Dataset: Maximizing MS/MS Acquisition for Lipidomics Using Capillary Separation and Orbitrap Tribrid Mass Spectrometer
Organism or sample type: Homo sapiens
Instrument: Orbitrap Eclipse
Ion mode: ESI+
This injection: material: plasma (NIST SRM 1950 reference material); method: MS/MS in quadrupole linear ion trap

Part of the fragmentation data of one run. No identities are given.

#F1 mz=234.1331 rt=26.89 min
{44.9081, 230}
{54.9561, 96}
{57.0180, 159}
{57.9080, 19}
{59.0570, 29}
{70.9111, 102}
{83.0340, 199}
{85.0881, 31}
{89.1060, 37}
{92.9840, 62}
{97.0940, 20}
{99.1170, 87}
{101.0640, 159}
{105.0251, 18}
{105.9721, 17}
{107.0741, 16}
{111.0340, 496}
{117.1571, 29}
{119.1540, 28}
{129.0460, 99}
{147.0250, 69}
{150.0990, 16}
{155.0280, 776}
{157.0050, 19}
{171.8910, 18}
{172.9620, 957}
{173.9671, 38}
{176.0811, 18}
{179.0611, 24}
{188.0520, 20}
{192.1050, 17}
{195.9311, 43}
{199.0780, 175}
{206.0200, 68}
{215.9310, 44}
{217.0560, 999}

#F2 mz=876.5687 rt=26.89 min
{81.0420, 33}
{86.0930, 249}
{104.0180, 33}
{146.8351, 515}
{147.1800, 50}
{159.1770, 33}
{184.0090, 917}
{185.0290, 53}
{244.0901, 35}
{253.0400, 48}
{285.8550, 30}
{313.1060, 48}
{323.1990, 62}
{349.1710, 31}
{465.4391, 121}
{469.2150, 84}
{492.0020, 36}
{504.3560, 75}
{510.4321, 42}
{551.4060, 78}
{576.3130, 32}
{592.4550, 33}
{593.3520, 45}
{599.6020, 79}
{603.6170, 209}
{625.5881, 999}
{626.0370, 30}
{626.3870, 77}
{693.2740, 34}
{737.6860, 34}
{746.0201, 43}
{749.6110, 934}
{808.6180, 624}
{817.4241, 30}
{824.2630, 37}
{876.5610, 108}

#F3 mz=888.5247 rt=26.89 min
{86.0990, 381}
{132.9720, 107}
{184.0650, 752}
{229.1051, 143}
{242.7390, 146}
{243.9740, 342}
{284.0121, 460}
{286.0380, 102}
{287.7080, 155}
{288.0720, 495}
{288.8611, 159}
{340.3130, 126}
{384.0451, 106}
{444.1871, 167}
{447.1261, 133}
{448.2230, 95}
{478.0830, 97}
{479.2970, 92}
{502.2570, 334}
{503.2470, 999}
{504.2620, 353}
{505.5280, 189}
{506.4510, 246}
{507.4700, 869}
{508.2920, 126}
{509.3280, 143}
{524.3590, 116}
{535.1430, 99}
{550.4230, 97}
{578.2220, 108}
{631.4681, 701}
{631.7980, 94}
{664.7991, 205}
{748.6240, 128}
{845.3450, 118}
{847.5880, 102}

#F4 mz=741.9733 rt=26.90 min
{143.1380, 22}
{184.0170, 999}
{184.9811, 280}
{186.0600, 104}
{268.0380, 21}
{370.7880, 23}
{382.6690, 26}
{398.1660, 21}
{410.6700, 122}
{424.7530, 24}
{425.8730, 45}
{445.3451, 25}
{452.8610, 98}
{467.4930, 25}
{467.9160, 37}
{468.3871, 26}
{494.8491, 54}
{507.8831, 30}
{508.8250, 39}
{509.8781, 171}
{510.4001, 40}
{523.9360, 29}
{536.9100, 204}
{537.4100, 34}
{550.9060, 25}
{551.4991, 24}
{555.0421, 24}
{570.3450, 26}
{600.3940, 25}
{600.7050, 26}
{601.5181, 26}
{601.8660, 31}
{617.6340, 24}
{618.6830, 28}
{618.9980, 79}
{645.8251, 21}

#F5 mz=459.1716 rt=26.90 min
{56.9340, 100}
{73.0440, 222}
{81.0400, 81}
{91.0660, 147}
{109.1121, 78}
{119.0800, 102}
{135.0290, 71}
{149.0450, 406}
{149.9840, 150}
{158.9951, 999}
{167.0020, 500}
{168.0300, 270}
{203.2310, 76}
{216.0720, 121}
{219.1630, 61}
{221.0070, 314}
{222.0530, 247}
{225.1240, 533}
{226.0311, 428}
{226.9690, 83}
{227.9871, 86}
{238.9631, 310}
{240.0891, 400}
{246.1970, 136}
{281.1430, 70}
{282.0941, 80}
{295.0450, 142}
{296.1440, 148}
{298.9781, 245}
{299.8870, 674}
{313.2450, 109}
{313.9920, 94}
{382.3340, 168}
{383.2380, 905}
{412.2261, 84}
{442.5121, 108}

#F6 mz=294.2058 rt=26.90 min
{54.9310, 21}
{57.0280, 266}
{58.9380, 58}
{80.9541, 23}
{86.9390, 26}
{100.9800, 104}
{102.0090, 60}
{115.0600, 44}
{123.0850, 112}
{123.9951, 29}
{149.0650, 68}
{157.0590, 74}
{160.1440, 19}
{161.0250, 404}
{165.0760, 258}
{171.1100, 115}
{175.0070, 119}
{177.0420, 15}
{179.1180, 96}
{182.1181, 22}
{189.2000, 41}
{194.1290, 24}
{201.8940, 23}
{203.1001, 471}
{205.9590, 28}
{219.2471, 32}
{221.1380, 999}
{221.7581, 22}
{234.0400, 22}
{234.9610, 18}
{238.1430, 113}
{248.1561, 39}
{252.0641, 34}
{259.1620, 24}
{276.2630, 52}
{277.1620, 87}

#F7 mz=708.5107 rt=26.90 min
{104.0440, 36}
{109.0720, 18}
{125.1600, 19}
{146.9020, 27}
{184.0670, 695}
{184.9951, 175}
{185.9870, 97}
{221.1850, 22}
{292.3380, 93}
{304.0290, 16}
{383.0540, 17}
{425.3080, 16}
{437.2110, 19}
{439.2420, 59}
{495.2510, 764}
{538.7061, 41}
{550.9271, 38}
{551.3311, 826}
{551.7730, 49}
{552.2590, 24}
{552.9091, 17}
{575.4780, 23}
{578.7340, 19}
{582.4570, 16}
{595.4300, 16}
{596.6110, 18}
{607.0880, 78}
{607.4221, 999}
{607.9481, 72}
{608.4540, 50}
{663.0651, 17}
{663.4800, 628}
{663.9171, 112}
{668.7130, 31}
{673.4780, 19}
{690.6320, 25}

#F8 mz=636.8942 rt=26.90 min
{67.0950, 97}
{69.0490, 59}
{81.0481, 91}
{93.0800, 68}
{109.0921, 75}
{337.2730, 376}
{338.2070, 446}
{339.1760, 333}
{340.3820, 60}
{356.6900, 64}
{357.0081, 79}
{358.7380, 75}
{386.7940, 114}
{400.6670, 219}
{412.9610, 70}
{428.4130, 73}
{428.7720, 161}
{429.0770, 87}
{442.7270, 154}
{443.6870, 174}
{470.6610, 137}
{471.0180, 160}
{484.9030, 154}
{497.0351, 135}
{498.8770, 122}
{499.8060, 86}
{511.7560, 82}
{512.9580, 218}
{525.2531, 65}
{528.0520, 110}
{538.9240, 136}
{554.7910, 96}
{555.1270, 88}
{581.2090, 217}
{601.5520, 999}
{620.9430, 139}

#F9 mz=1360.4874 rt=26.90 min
{104.0911, 290}
{461.8011, 278}
{462.6691, 383}
{463.0540, 335}
{490.7260, 287}
{502.4940, 277}
{504.8730, 506}
{506.3620, 278}
{521.7590, 277}
{532.7921, 303}
{537.6340, 191}
{545.9500, 239}
{546.8680, 463}
{547.8961, 163}
{561.7380, 242}
{563.8010, 355}
{574.7960, 763}
{588.8970, 999}
{589.4450, 158}
{591.8301, 302}
{604.8460, 187}
{605.9471, 275}
{607.9430, 214}
{617.0080, 341}
{621.8950, 204}
{624.1510, 189}
{631.8340, 203}
{633.9141, 388}
{646.8710, 204}
{648.0110, 523}
{648.6821, 242}
{649.0300, 174}
{675.9360, 377}
{771.9310, 165}
{788.1000, 159}
{841.4420, 190}

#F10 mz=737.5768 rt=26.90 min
{74.0390, 146}
{75.0411, 32}
{86.0430, 56}
{124.8791, 14}
{146.8461, 23}
{184.0381, 999}
{184.9780, 148}
{186.0040, 121}
{187.0740, 10}
{439.2050, 27}
{495.3351, 118}
{496.2920, 210}
{551.3950, 125}
{552.4190, 311}
{591.6431, 14}
{607.4790, 70}
{608.0240, 12}
{608.4271, 310}
{613.3881, 10}
{663.5410, 31}
{664.4650, 171}

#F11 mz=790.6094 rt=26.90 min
{86.0400, 72}
{87.0910, 18}
{104.1271, 15}
{124.9260, 21}
{146.9261, 12}
{184.0880, 999}
{184.9950, 434}
{186.0400, 398}
{187.0341, 105}
{188.0910, 15}
{607.5081, 17}
{731.6240, 40}

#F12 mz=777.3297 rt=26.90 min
{85.0220, 11}
{86.0711, 11}
{184.0701, 60}
{185.0970, 15}
{314.3680, 118}
{315.3810, 247}
{507.9570, 18}
{595.5040, 12}
{637.5991, 16}
{719.5521, 11}
{760.4250, 17}
{761.2840, 999}

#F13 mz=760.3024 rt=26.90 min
{184.0580, 999}
{185.0520, 611}
{186.0980, 12}
{314.3520, 111}
{315.3430, 207}
{496.4310, 11}
{497.4320, 12}

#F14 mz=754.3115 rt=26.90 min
{71.0890, 12}
{95.1130, 12}
{125.0181, 13}
{184.0650, 999}
{185.0350, 289}
{186.0681, 119}
{314.3630, 328}
{314.9610, 18}
{315.3841, 603}
{394.9890, 146}
{396.0170, 61}
{421.0150, 18}
{440.9660, 22}
{442.0390, 12}
{570.6780, 120}
{572.5600, 12}

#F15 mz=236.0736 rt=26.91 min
{54.9681, 19}
{57.0090, 382}
{57.9710, 173}
{58.9540, 44}
{69.0011, 30}
{71.0520, 24}
{74.1061, 20}
{77.0050, 114}
{95.0920, 449}
{102.1110, 69}
{104.1090, 121}
{104.9750, 85}
{109.0670, 35}
{112.9861, 23}
{115.0020, 26}
{120.1160, 17}
{123.0840, 39}
{133.1281, 45}
{135.1441, 59}
{135.8580, 18}
{140.9821, 593}
{151.1840, 21}
{158.9671, 64}
{162.2101, 21}
{163.1360, 24}
{171.1760, 48}
{175.8810, 34}
{179.0710, 150}
{180.0750, 359}
{189.9581, 49}
{191.0400, 21}
{194.1080, 20}
{208.0581, 17}
{218.2191, 41}
{218.9711, 999}
{219.8741, 36}

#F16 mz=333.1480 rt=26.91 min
{56.9190, 347}
{66.9100, 13}
{83.0930, 13}
{95.0211, 14}
{99.0360, 27}
{109.0680, 42}
{120.9650, 68}
{122.9721, 17}
{149.1270, 84}
{155.0251, 61}
{172.9721, 10}
{177.0141, 17}
{183.1010, 999}
{184.0060, 549}
{197.0520, 58}
{223.9131, 10}
{224.9330, 22}
{225.2380, 24}
{231.1360, 13}
{239.1630, 63}
{239.9170, 22}
{240.2770, 34}
{249.0810, 10}
{259.1550, 17}
{272.8920, 13}
{277.0891, 452}
{290.9660, 16}
{315.1570, 17}

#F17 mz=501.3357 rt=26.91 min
{56.9670, 275}
{57.9180, 65}
{66.9830, 45}
{73.9691, 56}
{86.0390, 999}
{94.9891, 63}
{121.0790, 43}
{125.0130, 109}
{133.0840, 63}
{135.1180, 66}
{149.1080, 384}
{150.0880, 129}
{162.9610, 196}
{180.9030, 45}
{183.0160, 61}
{183.9531, 66}
{239.1230, 269}
{240.0100, 279}
{241.0351, 44}
{264.3070, 108}
{277.0600, 158}
{278.0620, 162}
{282.0310, 35}
{295.1540, 242}
{296.1970, 416}
{296.9880, 55}
{297.3220, 40}
{307.2370, 34}
{333.2620, 275}
{334.2000, 505}
{361.2581, 58}
{389.2711, 149}
{390.1870, 593}
{443.2970, 747}
{445.2831, 51}
{446.2960, 309}

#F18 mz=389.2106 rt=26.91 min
{56.9501, 999}
{57.9500, 107}
{72.9500, 58}
{87.1100, 29}
{95.0220, 38}
{99.0941, 48}
{123.0590, 60}
{129.0050, 46}
{130.0110, 38}
{135.0380, 58}
{135.9780, 41}
{149.0681, 467}
{149.9870, 357}
{183.0470, 370}
{184.0551, 687}
{185.0810, 133}
{187.0600, 65}
{223.9200, 31}
{225.0661, 139}
{226.1280, 130}
{239.0950, 419}
{240.0110, 534}
{241.0910, 351}
{244.9630, 39}
{276.9651, 184}
{278.1040, 544}
{285.0820, 35}
{286.8850, 75}
{292.3240, 235}
{299.0380, 31}
{299.9750, 45}
{317.7780, 55}
{334.2040, 328}
{355.0401, 125}
{373.0360, 39}
{373.4170, 36}

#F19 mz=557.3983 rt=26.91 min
{57.9590, 40}
{81.0050, 45}
{100.1130, 17}
{127.0551, 21}
{132.1491, 34}
{144.8871, 22}
{149.0120, 165}
{149.9000, 37}
{183.0790, 44}
{201.8601, 16}
{238.1550, 15}
{239.0150, 153}
{239.9830, 131}
{277.0810, 172}
{278.0000, 158}
{289.1900, 16}
{295.1520, 145}
{296.2451, 190}
{296.9970, 32}
{332.8280, 46}
{333.1280, 378}
{334.2330, 639}
{334.8750, 16}
{369.2860, 27}
{389.2321, 491}
{389.7470, 25}
{390.2461, 999}
{390.8340, 32}
{397.3120, 119}
{445.2220, 164}
{446.2950, 663}
{447.0570, 19}
{502.4160, 217}
{523.3260, 25}
{540.5081, 27}
{541.5380, 77}

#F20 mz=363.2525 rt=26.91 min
{57.0140, 605}
{68.9800, 29}
{71.0720, 25}
{81.0380, 82}
{83.0800, 81}
{89.0280, 30}
{95.1200, 107}
{97.0681, 34}
{99.0740, 38}
{102.0820, 29}
{107.0481, 24}
{109.0740, 59}
{111.0381, 26}
{121.0220, 33}
{122.9911, 35}
{131.0360, 25}
{135.0961, 29}
{137.1350, 28}
{143.1811, 20}
{145.1241, 27}
{149.0251, 999}
{151.0161, 22}
{167.1211, 32}
{184.0740, 27}
{187.1110, 19}
{195.0851, 44}
{201.8830, 32}
{202.1861, 45}
{203.1821, 38}
{206.9051, 20}
{250.1090, 35}
{251.0070, 690}
{279.0590, 20}
{307.0911, 450}
{313.1400, 29}
{345.2550, 34}

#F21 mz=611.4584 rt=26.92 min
{67.0100, 64}
{68.9990, 127}
{71.0480, 161}
{78.9851, 49}
{81.0931, 125}
{83.1151, 119}
{85.0650, 121}
{91.0311, 43}
{93.0160, 40}
{95.0380, 120}
{97.1330, 219}
{107.0190, 34}
{109.1190, 54}
{111.0960, 42}
{119.0550, 37}
{121.0190, 29}
{123.1330, 50}
{149.1141, 37}
{221.0720, 28}
{222.0460, 38}
{239.1000, 38}
{240.2970, 37}
{285.1320, 33}
{286.1381, 50}
{299.0630, 54}
{300.1480, 49}
{355.0400, 200}
{355.9740, 327}
{356.3461, 102}
{387.0620, 34}
{443.2600, 151}
{498.1380, 32}
{499.3000, 999}
{555.4250, 963}
{556.2191, 50}
{576.4191, 46}

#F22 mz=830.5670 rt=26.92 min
{71.0180, 17}
{82.9840, 21}
{86.1210, 167}
{95.0910, 22}
{97.0780, 11}
{125.0330, 19}
{146.9920, 172}
{184.0080, 999}
{184.8530, 36}
{185.1931, 35}
{186.0021, 26}
{215.0980, 10}
{225.2040, 11}
{341.3930, 13}
{515.2390, 14}
{570.4921, 87}
{570.9000, 10}
{612.3640, 11}
{625.4081, 91}
{625.9360, 11}
{646.4791, 13}
{647.0350, 32}
{647.5200, 844}
{648.6760, 15}
{668.9420, 13}
{728.2731, 12}
{771.2061, 20}
{771.5500, 210}

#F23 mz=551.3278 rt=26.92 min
{239.0961, 14}
{327.1121, 43}
{383.2260, 192}
{438.8071, 14}
{439.3050, 560}
{495.3190, 999}

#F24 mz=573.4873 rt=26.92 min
{66.9310, 454}
{69.0411, 315}
{71.0620, 405}
{81.0481, 873}
{83.0770, 601}
{84.9470, 287}
{93.0400, 314}
{95.1021, 999}
{97.1270, 212}
{107.0680, 170}
{109.0800, 585}
{121.1180, 593}
{123.1060, 612}
{132.9970, 176}
{135.1611, 535}
{137.0640, 264}
{147.1040, 203}
{149.0930, 236}
{158.9280, 149}
{161.1181, 146}
{163.1510, 254}
{202.0920, 343}
{237.2581, 282}
{239.2690, 146}
{245.2070, 156}
{261.3080, 251}
{263.3260, 253}
{311.2191, 147}
{313.2410, 171}
{328.2310, 144}
{334.7210, 205}
{337.1840, 173}
{499.3930, 275}
{506.7800, 188}
{517.2960, 189}
{517.7030, 185}

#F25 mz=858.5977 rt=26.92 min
{82.9730, 22}
{97.0340, 24}
{108.9871, 30}
{146.9730, 272}
{184.0750, 431}
{185.1920, 17}
{261.0320, 20}
{266.0110, 14}
{267.9370, 62}
{282.0360, 20}
{283.9470, 54}
{306.2650, 18}
{314.3921, 17}
{341.3890, 13}
{343.2581, 14}
{365.4050, 20}
{367.7860, 23}
{419.1320, 18}
{440.1860, 14}
{478.2160, 56}
{489.3831, 26}
{502.4940, 16}
{513.0081, 16}
{515.4060, 25}
{575.6850, 23}
{653.4731, 121}
{653.9321, 53}
{674.8651, 25}
{675.5491, 999}
{676.0220, 21}
{676.3880, 25}
{686.4430, 19}
{709.2870, 18}
{799.4830, 215}
{799.9161, 45}
{852.1380, 20}

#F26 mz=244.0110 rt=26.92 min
{54.9081, 999}
{57.0631, 42}
{58.0040, 38}
{68.9770, 24}
{72.9621, 271}
{81.0170, 29}
{83.9780, 21}
{85.0600, 38}
{95.0001, 24}
{97.0521, 29}
{109.0761, 29}
{112.0130, 93}
{112.9871, 23}
{114.0100, 50}
{120.9971, 26}
{123.0060, 20}
{128.1380, 27}
{130.0350, 31}
{131.0261, 16}
{132.0390, 43}
{141.1780, 85}
{141.9990, 37}
{155.0030, 42}
{157.9830, 43}
{159.9370, 248}
{162.0881, 38}
{170.1800, 27}
{171.0170, 16}
{184.0560, 41}
{188.0301, 81}
{209.1780, 30}
{214.1771, 18}
{215.9140, 67}
{216.2460, 52}
{226.1510, 69}
{232.0081, 26}

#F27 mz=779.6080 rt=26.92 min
{70.9720, 11}
{86.0751, 124}
{87.1170, 17}
{118.0970, 12}
{125.0391, 17}
{146.9651, 181}
{147.9340, 12}
{184.0070, 999}
{185.0540, 140}
{466.2430, 13}
{575.5001, 18}
{576.5670, 113}
{597.5670, 59}
{598.5601, 395}
{721.5220, 17}
{722.5101, 183}

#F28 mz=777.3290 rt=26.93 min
{86.0540, 32}
{146.9180, 46}
{183.9901, 71}
{185.1890, 24}
{314.2440, 34}
{315.3490, 132}
{316.3541, 173}
{556.6150, 10}
{574.5530, 15}
{596.6450, 328}
{638.7230, 12}
{720.6380, 194}
{761.5230, 10}
{761.8311, 14}
{762.3190, 999}
{762.8940, 32}

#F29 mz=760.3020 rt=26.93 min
{125.0530, 17}
{184.1140, 999}
{185.0260, 299}
{186.0421, 116}
{315.3630, 43}
{316.3600, 45}

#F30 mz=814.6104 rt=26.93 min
{86.1180, 55}
{124.9761, 18}
{184.1160, 999}
{185.0701, 299}
{186.0450, 139}
{187.0190, 30}
